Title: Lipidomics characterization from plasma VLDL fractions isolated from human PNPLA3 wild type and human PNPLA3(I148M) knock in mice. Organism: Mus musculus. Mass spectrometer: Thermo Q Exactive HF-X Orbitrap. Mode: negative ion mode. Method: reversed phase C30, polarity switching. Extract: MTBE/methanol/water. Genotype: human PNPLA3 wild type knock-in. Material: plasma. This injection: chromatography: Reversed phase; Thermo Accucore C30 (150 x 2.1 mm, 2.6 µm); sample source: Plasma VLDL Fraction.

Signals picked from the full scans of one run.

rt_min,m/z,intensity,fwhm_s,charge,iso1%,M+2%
21.75,494.9709,8.0e4,21,-,-,-
21.75,212.9107,7.8e4,17,-,-,-
21.75,304.1267,6.5e4,9,-,-,-
21.77,262.0752,1.6e5,19,-,-,-
21.78,625.5774,9.9e4,10,-,-,-
21.78,456.8979,8.9e4,14,-,-,-
21.78,653.6086,7.7e4,9,-,-,-
21.78,385.1345,7.2e4,8,-,-,-
21.79,348.8699,2.1e5,10,-,-,-
21.79,225.8969,1.0e5,5,-,-,-
21.81,202.9178,8.6e4,17,-,-,-
21.82,358.0863,9.9e4,12,-,-,-
21.82,620.8647,8.5e4,19,-,-,-
21.84,258.1214,7.5e4,4,-,-,-
21.84,228.9807,5.9e4,9,-,-,-
21.84,724.8747,5.6e4,9,-,-,-
21.85,763.6066,7.1e4,14,-,-,-
21.87,586.9036,1.2e5,44,-,-,-
21.87,536.9294,8.4e4,9,-,-,-
21.88,224.8062,1.6e5,5,-,-,-
21.88,649.6515,1.1e5,28,-,-,-
21.90,574.8847,1.1e5,13,-,-,-
21.90,227.1152,8.0e4,6,-,-,-
21.90,231.0485,7.8e4,40,-,-,-
21.90,325.0337,7.0e4,9,-,-,-
21.91,384.9483,1.3e5,39,-,-,-
21.91,230.0413,9.5e4,45,-,-,-
21.91,737.5823,6.5e4,16,-,-,-
21.93,346.8722,2.1e5,17,-,-,-
21.93,246.1211,8.5e4,8,-,-,-
21.93,269.1400,7.9e4,17,-,-,-
21.94,838.9484,1.1e5,38,-,-,-
21.96,608.8460,8.7e4,17,-,-,-
21.96,286.1161,8.7e4,13,-,-,-
21.96,361.1486,6.9e4,5,-,-,-
21.96,400.1085,6.6e4,12,-,-,-
21.96,345.9826,6.3e4,9,-,-,-
21.97,651.6307,1.3e5,17,-,-,-
21.97,276.1037,9.8e4,20,-,-,-
21.97,679.6621,9.2e4,17,-,-,-
21.97,756.9452,8.1e4,20,-,-,-
21.97,403.1582,7.3e4,5,-,-,-
21.97,208.0725,7.0e4,9,-,-,-
21.97,266.9104,5.3e4,6,-,-,-
21.98,551.5413,1.2e5,43,-,-,-
21.98,625.5769,9.4e4,6,-,-,-
21.98,514.4550,7.7e4,16,-,-,-
21.98,644.9610,6.3e4,9,-,-,-
22.00,572.8878,1.2e5,48,-,-,-
22.00,623.5990,6.8e4,8,-,-,-
22.01,262.9896,7.1e4,11,-,-,-
22.03,224.8060,1.7e5,24,-,-,-
22.03,278.1109,1.2e5,24,-,-,-
22.03,763.6050,7.8e4,10,-,-,-
22.04,253.0891,8.9e4,18,-,-,-
22.04,490.8583,7.1e4,12,-,-,-
22.06,574.8846,7.0e4,10,-,-,-
22.06,514.8942,5.4e4,10,-,-,-
22.07,567.5357,8.9e4,6,-,-,-
22.07,294.9533,8.4e4,12,-,-,-
22.07,385.1348,6.7e4,6,-,-,-
22.07,510.8819,6.6e4,10,-,-,-
22.12,236.1056,9.6e4,37,-,-,-
22.12,793.6300,9.5e4,17,-,-,-
22.12,854.9610,8.6e4,7,-,-,-
22.12,715.6135,7.4e4,7,-,-,-
22.13,249.1162,1.3e5,28,-,-,-
22.13,511.4739,1.0e5,17,-,-,-
22.13,544.9668,7.7e4,4,-,-,-
22.14,317.9656,9.3e4,38,-,-,-
22.14,421.9425,8.9e4,10,-,-,-
22.14,257.1253,7.3e4,10,-,-,-
22.14,536.9291,6.8e4,8,-,-,-
22.16,224.8090,1.6e5,4,-,-,-
22.16,522.9104,1.0e5,7,-,-,-
22.16,620.8647,1.0e5,8,-,-,-
22.16,460.8920,8.8e4,8,-,-,-
22.16,248.7296,8.6e4,4,-,-,-
22.16,285.9676,8.3e4,4,-,-,-
22.16,334.0268,8.0e4,9,-,-,-
22.16,239.1292,5.7e4,10,-,-,-
22.17,607.6045,1.3e5,77,-,-,-
22.17,565.5570,1.1e5,50,-,-,-
22.17,384.0838,8.0e4,11,-,-,-
22.17,399.1504,8.0e4,6,-,-,-
22.17,227.1151,7.9e4,24,-,-,-
22.19,213.0990,8.4e4,36,-,-,-
22.20,248.8289,1.3e5,69,-,-,-
22.20,257.9395,1.2e5,36,-,-,-
22.20,344.0909,1.0e5,48,-,-,-
22.22,248.9365,1.2e5,5,-,-,-
22.22,225.8969,8.4e4,8,-,-,-
22.22,492.8560,7.7e4,13,-,-,-
22.22,552.5448,6.2e4,9,-,-,-
22.23,439.8887,8.6e4,11,-,-,-
22.23,202.9178,7.8e4,13,-,-,-
22.23,469.9141,6.4e4,4,-,-,-
22.25,212.9878,8.8e4,7,-,-,-
22.25,401.9259,7.3e4,13,-,-,-
22.26,719.5872,9.9e4,15,-,-,-
